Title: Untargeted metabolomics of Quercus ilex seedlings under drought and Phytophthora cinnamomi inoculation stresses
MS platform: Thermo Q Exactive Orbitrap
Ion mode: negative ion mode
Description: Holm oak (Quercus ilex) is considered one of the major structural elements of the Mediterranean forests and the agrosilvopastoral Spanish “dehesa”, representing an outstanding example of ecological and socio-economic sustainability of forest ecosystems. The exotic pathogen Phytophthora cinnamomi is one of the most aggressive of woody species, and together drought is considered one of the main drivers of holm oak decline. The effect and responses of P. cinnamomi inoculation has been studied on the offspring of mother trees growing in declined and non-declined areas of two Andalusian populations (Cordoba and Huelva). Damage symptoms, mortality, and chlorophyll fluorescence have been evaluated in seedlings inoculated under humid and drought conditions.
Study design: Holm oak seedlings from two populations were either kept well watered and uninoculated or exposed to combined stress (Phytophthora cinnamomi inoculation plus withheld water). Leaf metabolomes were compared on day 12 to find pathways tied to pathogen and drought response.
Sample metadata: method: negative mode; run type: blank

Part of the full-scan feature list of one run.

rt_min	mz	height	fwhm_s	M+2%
8.59	100.9334	1.5e7	14	-
8.59	113.9886	9.6e6	7	-
8.61	112.9854	4.3e8	2	-
8.63	293.1756	2.3e7	3	2
8.67	96.9694	2.5e7	6	-
8.68	112.9854	4.1e8	3	-
8.70	130.9439	7.7e6	9	-
8.70	112.9854	4.1e8	3	-
8.70	100.9334	1.5e7	7	-
8.75	100.9334	1.5e7	5	-
8.75	112.9854	4.3e8	5	-
8.75	96.9694	2.4e7	6	-
8.83	130.9439	7.8e6	7	-
8.86	112.9854	4.2e8	3	-
8.86	96.9694	2.3e7	4	-
8.87	130.9439	8.0e6	4	-
8.88	112.9854	4.1e8	2	-
8.92	100.9334	1.6e7	6	-
8.92	113.9886	9.5e6	11	-
8.95	112.9854	4.4e8	7	-
8.95	96.9694	2.4e7	6	-
8.95	116.9283	1.9e7	174	-
8.95	91.0035	6.1e6	12	-
8.97	100.9334	1.6e7	3	-
9.02	96.9694	2.3e7	7	-
9.03	113.9886	9.8e6	6	-
9.04	91.0035	6.9e6	5	-
9.09	100.9334	1.7e7	8	-
9.20	100.9334	1.9e7	7	-
9.24	96.9694	2.2e7	2	-
9.24	91.0035	6.4e6	7	-
9.27	112.9854	4.2e8	4	-
9.31	112.9854	4.3e8	1	-
9.34	112.9854	4.3e8	2	-
9.34	96.9694	2.3e7	11	-
9.34	100.9334	1.9e7	7	-
9.36	91.0035	5.5e6	4	-
9.39	100.9334	2.0e7	4	-
9.40	91.0035	5.2e6	5	-
9.41	112.9854	4.3e8	3	-
9.44	130.9439	9.8e6	35	-
9.45	112.9854	4.2e8	3	-
9.47	100.9334	1.9e7	5	-
9.47	91.0035	5.2e6	2	-
9.50	112.9816	3.4e6	8	-
9.53	96.9694	2.3e7	12	-
9.53	113.9886	1.0e7	5	-
9.57	91.0035	6.5e6	6	-
9.61	113.9886	9.5e6	2	-
9.64	112.9854	4.5e8	7	-
9.64	91.0035	5.6e6	4	-
9.66	96.9695	2.2e7	1	-
9.69	91.0035	5.8e6	2	-
9.71	112.9854	4.4e8	3	-
9.71	100.9334	2.0e7	11	-
9.72	130.9439	1.0e7	7	1
9.72	297.1524	9.1e6	7	5
9.75	91.0035	4.8e6	1	-
9.78	112.9854	4.1e8	2	-
9.80	130.9439	1.0e7	6	-
9.81	112.9816	3.5e6	7	-
9.83	91.0035	4.9e6	1	-
9.88	112.9854	4.2e8	1	-
9.88	100.9334	2.2e7	5	-
9.89	91.0035	5.3e6	3	-
9.90	112.9854	4.5e8	1	-
9.94	265.1476	2.6e7	2	4
9.94	100.9334	2.2e7	6	-
9.95	112.9854	4.3e8	4	-
9.95	91.0035	5.1e6	3	-
9.96	115.9204	4.2e6	8	-
9.96	297.1523	5.3e6	6	-
9.98	91.0035	5.6e6	3	-
10.01	311.1681	1.5e7	12	4
10.01	113.9886	1.0e7	6	-
10.03	91.0035	5.5e6	2	-
10.04	96.9695	2.0e7	2	-
10.05	100.9334	2.4e7	4	-
10.05	112.9854	4.2e8	2	-
10.06	91.0035	4.6e6	2	-
10.06	101.9336	3.5e6	5	-
10.07	113.9886	1.0e7	5	-
10.08	130.9439	1.2e7	15	1
10.09	100.9334	2.5e7	3	-
10.11	112.9854	4.5e8	3	-
10.11	91.0035	5.3e6	3	-
10.11	130.9439	1.2e7	3	-
10.11	110.9756	6.6e6	291	-
10.14	113.9886	1.0e7	3	-
10.16	112.9854	4.3e8	1	-
10.18	112.9854	4.3e8	2	-
10.19	100.9334	2.5e7	4	-
10.20	96.9695	2.0e7	2	-
10.20	115.9204	4.8e6	15	-
10.22	309.1736	9.8e6	2	1
10.22	113.9886	9.5e6	2	-
10.23	91.0035	5.2e6	8	-
10.25	130.9439	1.3e7	8	-
10.25	115.9204	4.8e6	3	-
10.28	325.1838	6.4e7	12	4
10.28	393.1711	5.8e6	13	3
10.29	100.9334	2.7e7	7	-
10.29	311.1681	1.3e7	6	5
10.31	112.9854	4.3e8	5	-
10.35	100.9334	2.7e7	7	-
10.35	113.9886	9.8e6	13	-
10.35	353.1996	5.4e6	2	5
10.35	91.0035	5.2e6	7	-
10.36	112.9815	3.1e6	6	-
10.37	101.9337	3.2e6	2	-
10.38	115.9204	5.3e6	7	-
10.39	91.0035	4.8e6	3	-
10.40	112.9854	4.3e8	3	-
10.43	339.1991	4.6e6	14	5
10.44	100.9334	2.7e7	12	-
10.45	91.0035	4.9e6	6	-
10.46	113.9886	9.4e6	3	-
10.52	112.9854	4.3e8	8	-
10.52	96.9695	2.2e7	2	-
10.52	91.0035	4.9e6	2	-
10.59	130.9439	1.3e7	2	-
10.59	91.0035	4.8e6	5	-
10.63	112.9854	4.3e8	4	-
10.64	293.1789	1.3e7	3	5
10.64	91.0035	4.6e6	2	-
10.65	130.9439	1.4e7	4	-
10.66	100.9334	2.6e7	2	-
10.69	115.9205	5.2e6	3	-
10.69	112.9854	4.1e8	4	-
10.69	96.9694	2.2e7	11	-
10.69	130.9439	1.4e7	3	-
10.70	100.9334	2.6e7	2	-
10.71	96.9695	2.0e7	2	-
10.73	91.0035	4.8e6	4	-
10.75	100.9334	2.8e7	7	-
10.75	115.9204	5.5e6	5	-
10.77	91.0035	5.0e6	2	-
10.80	91.0035	4.4e6	3	-
10.82	130.9439	1.5e7	3	-
10.83	96.9695	2.3e7	2	-
10.83	130.9439	1.5e7	3	-
10.85	101.9337	3.5e6	2	-
10.88	130.9439	1.5e7	4	-
10.89	112.9854	3.8e8	3	-
10.90	91.0035	4.9e6	6	-
10.93	337.2048	3.6e6	3	-
10.94	339.1992	7.9e6	5	5
10.95	112.9854	3.6e8	3	-
10.98	130.9439	1.5e7	3	-
10.99	144.9232	5.9e6	137	-
11.00	91.0035	4.8e6	6	-
11.01	100.9334	3.1e7	7	-
11.01	130.9439	1.6e7	3	-
11.01	115.9204	5.5e6	12	-
11.01	101.9336	3.9e6	30	-
11.05	130.9439	1.6e7	2	-
11.06	112.9854	3.8e8	2	-
11.06	91.0035	4.4e6	2	-
11.08	377.2721	3.5e6	10	3
11.10	112.9854	3.6e8	3	-
11.10	130.9439	1.6e7	6	-
11.11	96.9695	2.4e7	1	-
11.17	100.9334	2.8e7	3	-
11.18	91.0035	4.9e6	2	-
11.19	112.9854	3.5e8	8	-
11.19	96.9694	2.6e7	9	-
11.23	91.0035	4.4e6	3	-
11.24	100.9334	2.7e7	7	-
11.26	91.0035	4.2e6	1	-
11.27	113.9886	7.4e6	4	-
11.30	100.9334	2.6e7	1	-
11.31	96.9694	2.6e7	4	-
11.35	112.9854	3.3e8	10	-
11.36	113.9886	7.3e6	2	-
11.37	100.9334	2.5e7	6	-
11.40	113.9886	7.2e6	4	-
11.40	91.0035	4.7e6	4	-
11.44	100.9334	2.3e7	2	-
11.46	96.9694	2.8e7	2	-
11.48	113.9886	7.1e6	2	-
11.51	130.9439	1.3e7	8	-
11.53	158.9782	4.1e6	126	-
11.53	112.9854	3.1e8	5	-
11.55	96.9694	2.9e7	6	-
11.56	100.9334	2.3e7	3	-
11.57	113.9886	7.1e6	6	-
11.61	520.9091	3.9e6	146	-
11.62	96.9694	3.1e7	6	-
11.62	130.9439	1.2e7	2	-
11.62	91.0035	4.2e6	6	-
11.68	96.9694	3.1e7	3	-
11.69	130.9439	1.2e7	6	-
11.70	112.9854	3.3e8	10	-
11.70	91.0035	4.4e6	4	-
11.70	378.9177	6.5e6	165	-
11.71	384.9347	8.8e6	161	-
11.71	514.8921	3.4e6	145	-
11.73	446.9051	4.5e6	155	-
11.73	91.0035	4.2e6	2	-
11.74	452.9221	6.0e6	148	-
11.74	96.9695	3.0e7	1	-
11.76	316.9473	1.6e7	161	-
11.77	100.9334	2.1e7	4	-
11.77	164.9567	1.8e7	348	-
11.78	91.0035	4.2e6	3	-
11.79	112.9854	3.2e8	2	-
11.79	100.9334	2.1e7	4	-
11.81	130.9439	1.2e7	2	-
11.81	91.0035	4.2e6	4	-
11.81	115.9204	4.1e6	79	-
11.83	112.9854	3.3e8	2	-
11.86	112.9854	3.2e8	1	-
11.86	96.9694	3.4e7	5	-
11.87	91.0035	3.8e6	5	-
11.88	112.9854	3.4e8	2	-
11.88	100.9334	2.1e7	80	-
11.89	130.9439	1.1e7	5	-
11.93	96.9694	3.5e7	4	-
11.93	113.9886	7.7e6	2	-
11.93	78.9589	3.1e6	8	-
11.95	113.9886	7.7e6	3	-
12.03	113.9886	7.7e6	5	-
12.04	91.0035	3.9e6	2	-
12.08	96.9694	3.7e7	7	-
12.10	113.9886	7.9e6	2	-
12.10	91.0035	4.8e6	5	-
12.15	130.9439	1.2e7	43	-
12.22	112.9854	3.7e8	20	-
12.22	96.9694	3.9e7	2	-
12.22	78.9589	3.3e6	11	-
12.24	91.0035	4.4e6	11	-
12.27	113.9886	8.5e6	4	-
12.31	78.9589	3.6e6	5	-
12.31	96.9694	4.1e7	6	-
12.34	113.9886	8.7e6	3	-
12.39	113.9886	8.7e6	4	-
12.39	91.0035	4.3e6	3	-
12.45	96.9694	4.1e7	7	-
12.47	91.0035	4.0e6	3	-
12.49	91.0035	3.8e6	3	-
12.50	158.9782	7.0e6	60	-
12.50	78.9589	3.7e6	9	-
12.50	96.9694	4.2e7	4	-
12.56	112.9854	4.0e8	20	-
12.56	96.9695	4.1e7	2	-
12.56	91.0035	4.2e6	10	-
12.58	78.9589	3.6e6	2	-
12.63	390.9006	5.0e6	111	-
12.65	78.9589	3.9e6	3	-
12.66	96.9694	4.5e7	8	-
12.71	254.9261	1.0e7	118	-
12.72	458.8881	3.4e6	109	-
12.73	91.0035	3.8e6	5	-
12.74	164.9567	2.3e7	61	-
12.74	180.9728	2.2e7	204	-
12.74	232.9440	9.5e6	123	-
12.75	96.9694	4.6e7	5	-
12.75	78.9589	3.9e6	6	-
12.76	113.9886	9.5e6	11	-
12.78	158.9782	8.2e6	26	-
12.80	96.9694	4.6e7	6	-
12.80	78.9589	3.9e6	4	-
12.81	110.9756	7.9e6	64	-
12.82	112.9854	4.2e8	2	-
12.82	91.0035	4.2e6	3	-
12.87	112.9854	4.2e8	2	-
12.87	164.9567	2.4e7	9	-
12.87	322.9132	8.1e6	114	-
12.87	91.0035	4.0e6	4	-
12.89	78.9589	4.0e6	4	-
12.90	130.9439	8.7e6	9	-
12.92	78.9589	4.0e6	2	-
12.92	226.9656	3.4e6	111	-
12.94	96.9694	4.7e7	3	-
12.97	112.9854	4.3e8	7	-
12.98	78.9589	4.1e6	3	-
12.98	284.9154	3.2e6	73	-
13.00	113.9886	9.5e6	9	-
13.00	384.8836	3.8e6	94	-
13.04	310.9305	7.6e6	172	-
13.04	96.9694	5.0e7	1	-
13.06	132.8676	3.8e6	45	-
13.06	242.9430	1.2e7	175	-
13.06	91.0035	3.5e6	1	-
13.07	96.9694	5.5e7	2	-
13.07	316.8962	4.5e6	65	-
13.07	130.9439	7.1e6	2	-
13.08	78.9589	4.7e6	6	-
13.10	174.9558	3.7e7	150	-
13.10	130.9439	7.0e6	3	2
13.10	248.9090	5.9e6	24	-
13.11	112.9854	4.5e8	5	-
13.11	96.9694	6.4e7	4	-
13.13	174.9558	3.3e7	6	-
13.13	192.9931	4.9e6	8	-
13.13	206.9723	4.4e6	8	-
13.14	78.9589	5.2e6	4	-
13.15	112.9854	5.3e8	2	-
13.17	96.9694	7.2e7	2	-
13.17	78.9589	6.5e6	3	-
13.18	112.9854	7.9e8	2	-
13.19	130.9439	8.2e6	6	-
13.19	226.9272	7.0e6	15	-
13.20	325.1836	5.3e6	5	7
13.21	197.9628	9.4e6	5	-
13.21	248.9600	5.4e7	11	-
13.22	112.9853	2.0e9	1	-
13.23	248.8489	6.9e6	2	-
13.23	212.9104	6.9e6	4	-
13.23	246.8519	4.6e6	2	-
13.23	136.8912	3.9e6	3	-
13.23	250.8466	3.2e6	2	-
13.24	170.8329	3.9e7	2	45
13.24	168.8359	2.6e7	3	-
13.24	134.8944	1.4e7	2	-
13.24	174.8284	7.4e6	2	-
13.24	231.8841	6.2e6	2	-
13.24	153.8682	1.4e7	2	-
13.24	155.8653	7.6e6	2	-
13.24	164.9269	3.9e6	4	-
13.25	110.9756	1.8e8	2	11
13.25	197.8076	1.1e8	1	48
13.25	195.8105	9.0e7	1	-
13.25	275.8234	2.0e7	2	-
13.25	273.8266	1.9e7	2	-
13.25	201.8017	1.2e7	1	-
13.25	277.8205	6.6e6	2	-
13.25	193.8151	6.0e6	1	-
13.25	160.8415	4.2e6	2	-
13.25	162.8387	4.1e6	2	-
13.25	230.9341	3.7e6	3	-
13.25	246.9500	3.7e6	3	-
13.25	125.0005	3.3e6	4	-
13.25	112.9853	2.9e9	3	-
13.25	226.9781	3.0e8	3	1
13.25	210.9621	2.1e7	3	2
13.25	154.9279	5.3e6	3	-
13.25	351.8424	4.3e6	2	63
13.26	384.9344	4.1e6	1	-
13.27	78.9589	9.3e6	2	-
13.28	96.9694	1.1e8	3	-
13.28	116.9283	1.8e7	38	-
13.28	132.8676	4.5e6	2	-
13.28	164.9567	1.6e7	26	2
13.28	100.9334	6.4e6	2	-
13.31	96.9694	1.3e8	3	-
13.32	132.8676	1.0e7	4	-
13.32	78.9588	1.1e7	2	-
13.33	134.8649	6.1e6	12	-
13.34	91.0035	6.3e6	6	-
13.35	221.9464	7.9e6	14	-
13.35	113.9886	7.1e6	3	-
13.37	132.8676	9.9e6	5	-
13.38	78.9588	1.2e7	1	-
13.40	96.9694	1.4e8	3	1
13.40	78.9589	1.2e7	3	-
13.40	91.0035	7.6e6	4	-
13.40	113.9886	7.5e6	6	-
13.40	142.9748	4.1e6	15	-
13.42	96.9600	5.0e6	2	-
13.43	293.8631	3.3e6	46	-
13.44	247.8575	4.2e6	39	-
13.44	132.8676	6.0e6	2	-
13.45	78.9589	1.1e7	2	-
13.45	96.9600	6.1e6	2	-
13.46	112.9854	3.2e8	4	-
13.47	78.9589	1.1e7	1	-
13.50	96.9694	1.3e8	5	-
13.51	91.0035	8.1e6	8	-
13.52	112.9854	3.1e8	2	-
13.52	78.9589	1.1e7	5	-
13.55	112.9854	3.0e8	3	-
13.55	96.9600	8.6e6	6	-
13.59	96.9694	1.2e8	3	-
13.59	132.8676	3.8e6	1	-
13.59	142.9748	3.5e6	7	-
13.61	132.8676	3.7e6	3	-
13.61	78.9589	9.7e6	3	-
13.61	113.9886	6.8e6	2	-
13.64	96.9694	1.2e8	4	-
13.70	142.9748	3.3e6	5	-
13.71	96.9694	1.1e8	2	-
13.73	112.9854	2.9e8	2	-
13.75	78.9589	8.7e6	4	-
13.76	142.9748	3.3e6	3	-
13.78	112.9854	2.9e8	2	-
13.80	78.9589	9.1e6	1	-
13.80	113.9886	7.0e6	4	-
13.82	142.9748	3.4e6	4	-
13.82	112.9854	3.2e8	2	-
13.82	96.9694	1.1e8	7	-
13.82	164.9567	9.6e6	14	-
13.82	78.9589	9.2e6	2	-
13.84	112.9854	3.1e8	2	-
13.88	112.9854	3.2e8	3	-
13.88	96.9694	1.2e8	3	-
13.88	78.9589	9.0e6	4	-
13.92	112.9854	3.1e8	1	-
13.95	112.9854	3.2e8	1	-
13.95	91.0035	8.4e6	24	-
